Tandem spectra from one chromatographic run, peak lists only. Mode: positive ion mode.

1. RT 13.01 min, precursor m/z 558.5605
  109.102/30
  149.063/30
  158.966/45
  181.090/27
  216.924/51
  226.956/72
  233.071/33
  234.145/32
  251.094/32
  277.144/28
  289.109/28
  300.889/28
  305.168/43
  333.145/39
  356.090/33
  371.214/29
  372.273/30
  405.298/64
  424.255/30
  425.232/29
  455.232/32
  473.323/27
  473.459/30
  474.252/29
  489.425/34
  499.406/29
  501.256/30
  513.437/41
  526.822/30
  555.449/53
  556.857/35
  558.562/100

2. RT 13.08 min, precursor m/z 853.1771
  137.052/23
  165.057/23
  189.136/28
  194.114/23
  226.951/57
  242.924/30
  294.940/21
  299.207/26
  322.172/21
  345.156/23
  346.201/27
  347.209/24
  349.187/23
  349.232/22
  351.187/25
  362.928/51
  378.900/22
  379.164/23
  379.907/27
  392.956/28
  409.025/23
  441.218/29
  446.890/36
  447.902/62
  513.216/21
  515.917/22
  522.596/23
  538.236/26
  553.099/24
  553.343/22
  578.128/26
  583.871/23
  702.527/21
  807.194/23
  849.766/23
  853.168/100

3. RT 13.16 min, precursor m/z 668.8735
  105.951/9
  113.071/9
  158.965/28
  179.065/10
  193.080/10
  209.114/10
  226.951/100
  235.138/9
  237.160/9
  242.923/16
  277.178/9
  294.943/15
  307.250/10
  323.146/9
  328.139/9
  353.166/9
  362.931/51
  430.915/88
  449.761/10
  463.880/9
  465.231/10
  470.306/9
  498.901/22
  504.835/9
  505.824/11
  509.308/9
  515.910/9
  545.258/9
  566.889/29
  594.353/9
  603.344/9
  634.878/31
  635.926/10
  665.109/10
  665.413/9

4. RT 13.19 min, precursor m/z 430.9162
  90.978/7
  107.012/3
  107.045/3
  108.055/3
  125.100/4
  156.930/3
  158.964/100
  160.944/3
  194.126/3
  197.094/3
  203.065/3
  205.160/4
  220.066/3
  226.953/28
  227.956/3
  228.965/3
  230.918/3
  232.915/3
  261.107/3
  275.093/3
  279.028/3
  301.209/3
  311.295/6
  315.079/3
  332.218/3
  333.198/3
  335.112/3
  349.156/3
  359.145/3
  361.155/3
  362.169/3
  364.278/4
  371.286/3
  392.064/3
  413.273/3
  416.171/4

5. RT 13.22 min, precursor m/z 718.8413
  106.948/11
  140.065/13
  158.965/13
  203.132/12
  204.152/14
  226.951/65
  239.048/11
  242.926/100
  279.191/10
  294.927/10
  303.118/13
  306.893/10
  307.218/10
  310.948/13
  319.229/11
  338.080/10
  343.164/11
  353.198/12
  362.920/13
  365.161/10
  367.170/14
  374.271/11
  378.904/12
  430.917/15
  446.883/15
  451.251/14
  452.008/13
  454.708/12
  466.880/11
  495.314/12
  509.877/11
  529.033/11
  554.839/15
  616.901/13
  715.360/11
  716.499/11

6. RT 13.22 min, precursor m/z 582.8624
  106.952/34
  158.963/35
  171.093/16
  174.937/27
  189.084/15
  195.056/19
  197.071/16
  219.028/17
  226.952/56
  227.095/15
  236.127/16
  242.926/100
  244.930/15
  254.285/14
  260.897/15
  263.127/18
  277.120/17
  277.186/15
  283.082/17
  308.884/17
  311.134/15
  340.180/19
  347.187/22
  396.275/17
  437.144/16
  451.902/16
  487.465/15
  489.229/15
  515.768/17
  536.282/18
  537.001/20
  543.440/22
  547.350/15
  568.011/16
  579.283/22
  581.334/24

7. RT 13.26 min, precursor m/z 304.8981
  102.892/32
  135.056/37
  149.072/38
  153.049/32
  167.113/33
  176.060/37
  184.885/44
  184.934/41
  185.134/38
  191.873/51
  193.090/45
  202.931/42
  203.976/46
  206.900/30
  208.874/34
  212.854/33
  213.086/32
  219.096/40
  229.899/34
  230.890/33
  231.017/31
  232.863/34
  232.891/42
  232.934/32
  236.908/47
  237.144/43
  238.962/37
  245.118/34
  250.107/36
  250.945/30
  256.270/51
  267.198/39
  278.958/34
  282.875/35
  303.148/66
  303.178/100

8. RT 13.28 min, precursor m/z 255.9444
  111.046/23
  112.923/26
  115.009/25
  119.087/19
  122.097/22
  123.011/21
  132.964/21
  140.916/81
  145.894/18
  147.115/24
  149.128/22
  153.025/19
  154.944/24
  157.894/22
  158.928/100
  159.979/22
  167.141/17
  175.904/27
  176.934/40
  176.977/21
  181.971/21
  183.058/26
  186.934/18
  191.019/30
  192.878/16
  195.084/20
  198.956/28
  203.028/24
  204.858/15
  210.881/15
  212.059/16
  219.928/22
  221.045/19
  222.052/18
  223.916/29
  254.155/20

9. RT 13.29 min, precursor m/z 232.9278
  96.932/33
  101.949/38
  108.067/39
  109.098/31
  112.924/39
  130.929/28
  135.100/31
  140.912/28
  141.018/32
  142.927/33
  146.907/44
  157.014/43
  158.929/100
  163.110/28
  176.937/44
  193.051/30
  195.036/18
  197.085/14
  200.889/35
  204.932/43
  208.880/20
  214.912/32
  214.941/25
  215.069/29

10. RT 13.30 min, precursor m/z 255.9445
  114.968/22
  131.979/21
  133.033/26
  135.077/24
  140.917/24
  143.945/28
  158.926/100
  161.918/26
  170.017/30
  170.925/25
  171.109/21
  178.955/23
  186.921/41
  188.024/24
  191.057/27
  192.913/19
  194.909/22
  194.945/27
  196.920/26
  198.942/26
  201.039/22
  206.968/20
  210.139/24
  210.936/23
  213.107/24
  214.916/46
  218.122/28
  218.901/22
  222.941/26
  225.918/21
  232.928/35
  233.109/24
  236.920/24
  241.055/25
  245.900/20
  252.928/32

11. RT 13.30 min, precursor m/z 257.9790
  112.924/23
  132.906/33
  133.007/26
  137.930/28
  140.888/24
  140.916/45
  148.906/33
  155.038/25
  156.898/28
  158.927/100
  159.931/25
  162.922/19
  164.874/33
  167.043/34
  169.089/36
  169.968/25
  170.950/30
  171.028/19
  172.944/25
  174.873/26
  174.891/21
  175.906/28
  176.110/25
  176.882/28
  176.939/28
  180.920/19
  183.071/20
  187.956/31
  190.878/20
  190.964/22
  194.950/23
  198.973/32
  216.959/23
  231.111/33
  234.961/25
  256.174/25

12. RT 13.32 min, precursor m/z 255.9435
  76.054/28
  105.012/19
  106.014/16
  108.088/24
  112.918/17
  114.949/23
  119.007/24
  120.093/25
  127.940/18
  139.003/26
  140.917/100
  141.023/22
  141.920/19
  144.909/24
  148.094/22
  149.992/23
  152.966/28
  158.928/52
  160.914/37
  169.019/27
  169.913/25
  170.938/27
  176.935/25
  178.980/21
  181.049/19
  194.945/20
  195.073/21
  197.130/16
  205.180/18
  207.869/30
  212.140/24
  216.043/22
  217.922/16
  228.877/25
  233.061/23
  253.014/18

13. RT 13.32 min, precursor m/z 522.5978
  163.085/9
  165.158/8
  181.081/8
  219.169/7
  220.143/9
  223.109/7
  235.131/9
  236.198/6
  279.823/7
  282.898/8
  293.177/7
  305.139/7
  307.155/7
  310.937/7
  311.050/11
  314.051/8
  333.812/10
  347.158/9
  352.182/6
  357.130/9
  360.818/7
  362.836/9
  362.870/9
  389.906/8
  417.268/7
  417.809/9
  421.331/9
  422.214/7
  427.955/8
  439.820/7
  440.843/12
  441.935/7
  442.500/9
  474.284/7
  520.485/7
  522.599/100

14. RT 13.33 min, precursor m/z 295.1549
  97.970/33
  103.952/25
  115.022/35
  123.891/33
  132.946/29
  140.013/26
  140.917/52
  143.859/36
  146.974/32
  158.925/100
  161.058/36
  163.072/32
  163.922/51
  164.037/35
  165.086/38
  168.105/49
  169.035/29
  170.927/29
  176.939/55
  180.867/35
  184.912/27
  192.991/29
  201.059/30
  202.838/29
  202.886/30
  204.932/37
  206.916/29
  214.918/45
  219.028/39
  221.945/60
  225.075/27
  236.140/35
  259.151/24
  261.953/32
  266.927/32
  267.071/27

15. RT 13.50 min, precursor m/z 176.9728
  90.901/34
  97.967/35
  108.990/43
  116.062/43
  120.938/37
  120.954/35
  149.120/27
  156.942/33
  156.959/100
  157.007/34
  160.097/40

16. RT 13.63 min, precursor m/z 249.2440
  104.082/34
  109.100/35
  130.945/32
  135.054/100
  136.073/38
  137.078/14
  138.960/18
  139.066/34
  140.140/77
  147.975/34
  148.967/27
  149.911/33
  160.916/47
  167.917/81
  170.973/43
  176.998/34
  177.908/34
  179.990/36
  180.942/35
  185.923/35
  186.928/32
  200.943/43
  202.036/39
  203.941/30
  207.080/28
  220.119/27
  220.873/38
  226.960/30
  229.911/35
  232.806/16

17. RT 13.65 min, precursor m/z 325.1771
  147.054/32
  155.971/41
  180.960/30
  186.129/18
  192.875/29
  193.940/15
  195.905/38
  210.896/23
  211.098/34
  214.912/24
  218.884/30
  220.870/33
  223.005/40
  227.881/47
  238.925/17
  244.034/28
  244.893/22
  244.927/24
  245.885/31
  250.119/30
  255.884/26
  259.963/40
  263.907/100
  281.908/29
  300.888/29

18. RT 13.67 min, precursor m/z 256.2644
  91.053/35
  101.949/37
  111.046/41
  113.940/47
  118.961/32
  124.006/49
  142.015/52
  149.907/47
  154.926/41
  162.143/45
  167.919/21
  177.913/46
  180.920/40
  182.907/34
  183.815/46
  186.083/42
  186.874/50
  188.193/14
  193.910/55
  194.906/37
  196.917/47
  198.936/80
  199.948/36
  201.878/32
  206.923/48
  214.912/53
  216.939/41
  216.980/32
  217.928/36
  233.964/53
  234.942/100
  235.938/49
  236.939/42
  238.885/29
  242.810/32
  252.951/32

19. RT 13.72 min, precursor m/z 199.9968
  96.938/28
  104.990/23
  106.988/21
  113.968/19
  114.945/15
  115.980/23
  116.976/25
  117.065/8
  120.954/48
  122.950/27
  128.946/21
  138.961/100
  140.961/66
  141.125/13
  141.930/32
  150.946/25
  152.978/22
  156.970/52
  157.978/35
  158.969/24
  159.958/27
  161.910/24
  162.983/18
  166.957/31
  168.205/4
  174.972/92
  176.979/24

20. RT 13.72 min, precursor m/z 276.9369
  113.966/26
  115.959/30
  116.932/25
  128.946/24
  133.911/24
  135.925/22
  143.032/32
  162.945/30
  173.874/29
  176.919/24
  179.994/35
  183.141/31
  183.911/70
  184.974/25
  195.913/56
  197.899/25
  198.929/26
  200.954/32
  201.923/27
  208.216/29
  210.953/26
  213.883/39
  213.921/77
  215.932/29
  216.944/72
  217.118/28
  217.907/37
  217.937/30
  218.937/37
  228.950/38
  234.951/100
  235.950/26
  236.946/29
  241.003/33
  256.885/28
  275.122/32

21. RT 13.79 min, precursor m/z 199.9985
  101.946/27
  101.969/24
  106.990/27
  117.930/24
  118.940/23
  120.955/28
  122.951/53
  124.946/29
  125.004/16
  126.961/23
  134.984/28
  138.950/100
  140.963/90
  142.956/24
  146.958/27
  150.952/21
  156.968/57
  157.968/22
  158.973/28
  168.931/15
  172.079/22
  174.972/46
  175.163/17
  176.981/28
  178.979/25
  187.915/15
  191.974/4

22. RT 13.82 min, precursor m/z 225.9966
  89.003/31
  97.967/13
  98.971/32
  100.932/25
  101.947/15
  104.957/20
  111.042/24
  114.093/25
  114.956/25
  115.965/17
  116.972/40
  118.918/24
  121.916/20
  132.943/22
  138.955/24
  140.945/18
  140.964/28
  141.951/25
  145.101/19
  145.936/21
  148.943/17
  153.959/28
  156.976/100
  157.971/18
  159.056/23
  166.956/24
  167.045/31
  167.916/23
  172.957/33
  174.984/46
  181.960/23
  184.968/24
  184.990/28
  186.966/21
  196.923/20
  220.890/25

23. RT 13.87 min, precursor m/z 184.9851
  97.958/46
  98.939/36
  98.969/33
  100.931/38
  101.949/32
  113.963/40
  114.956/32
  116.976/43
  118.942/46
  118.967/36
  120.921/34
  120.949/44
  121.954/25
  124.964/51
  126.969/100
  127.965/38
  128.960/46
  134.072/18
  138.963/46
  142.015/40
  150.951/49
  152.884/30
  158.975/35
  161.912/40
  166.961/41
  169.071/21
  176.916/26

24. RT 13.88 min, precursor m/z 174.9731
  85.061/45
  120.069/38
  122.097/46
  124.007/26
  125.035/15
  133.999/9
  138.951/100
  140.912/21
  154.909/35
  156.960/38
  158.970/41
  174.969/30

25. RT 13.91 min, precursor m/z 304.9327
  112.074/37
  116.977/5
  133.063/24
  133.102/40
  165.934/31
  178.966/41
  181.921/38
  181.968/55
  190.867/26
  194.090/26
  208.949/38
  209.871/26
  212.915/32
  216.942/29
  225.885/27
  227.879/25
  233.897/40
  237.889/34
  238.925/31
  241.232/14
  245.897/29
  263.903/100
  263.934/16

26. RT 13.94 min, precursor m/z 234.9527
  96.995/46
  105.063/47
  113.968/48
  114.956/43
  121.061/43
  122.962/34
  123.079/46
  135.915/38
  136.918/41
  150.993/33
  152.044/57
  152.953/58
  153.059/39
  154.941/33
  156.967/47
  161.955/96
  165.895/41
  167.913/32
  168.973/42
  169.975/60
  172.944/88
  173.919/37
  183.904/37
  184.917/31
  185.950/55
  188.152/44
  189.016/35
  193.073/47
  198.928/42
  200.928/37
  203.950/48
  212.967/43
  216.940/40
  230.953/60
  231.096/38
  234.952/100

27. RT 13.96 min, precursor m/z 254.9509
  93.005/33
  97.065/10
  121.107/32
  125.933/19
  136.922/37
  142.944/28
  163.904/17
  165.903/29
  166.950/21
  168.076/36
  168.925/40
  180.917/25
  183.913/25
  184.966/35
  185.112/36
  185.909/36
  186.159/21
  191.944/35
  193.948/45
  194.956/29
  198.927/29
  200.923/36
  202.914/25
  216.941/56
  217.933/29
  218.924/31
  234.955/100
  236.945/33
  237.947/29
  238.073/22
  252.944/31
  252.969/28

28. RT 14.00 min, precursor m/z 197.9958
  112.146/15
  117.928/16
  120.952/34
  122.949/20
  123.958/13
  124.999/10
  138.951/100
  139.962/21
  140.961/19
  144.084/11
  156.969/43
  157.911/13
  157.963/13
  158.911/16
  158.972/31
  159.878/13
  159.968/14
  174.977/34
  175.965/22
  176.979/32

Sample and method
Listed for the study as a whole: Acropora, Porites
Instrument: maXis
Preparation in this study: Tissue discs extracted in 70% methanol/30% water; Bruker maXis qTOF, water-acetonitrile gradient with 0.1% formic acid, 0.5 ml/min, positive mode data-dependent MS/MS.
Method: maXis qTOF positive mode
Extract: 70% methanol
Health: black reef (iron enriched)
Material: coral or algae tissue disc
Project: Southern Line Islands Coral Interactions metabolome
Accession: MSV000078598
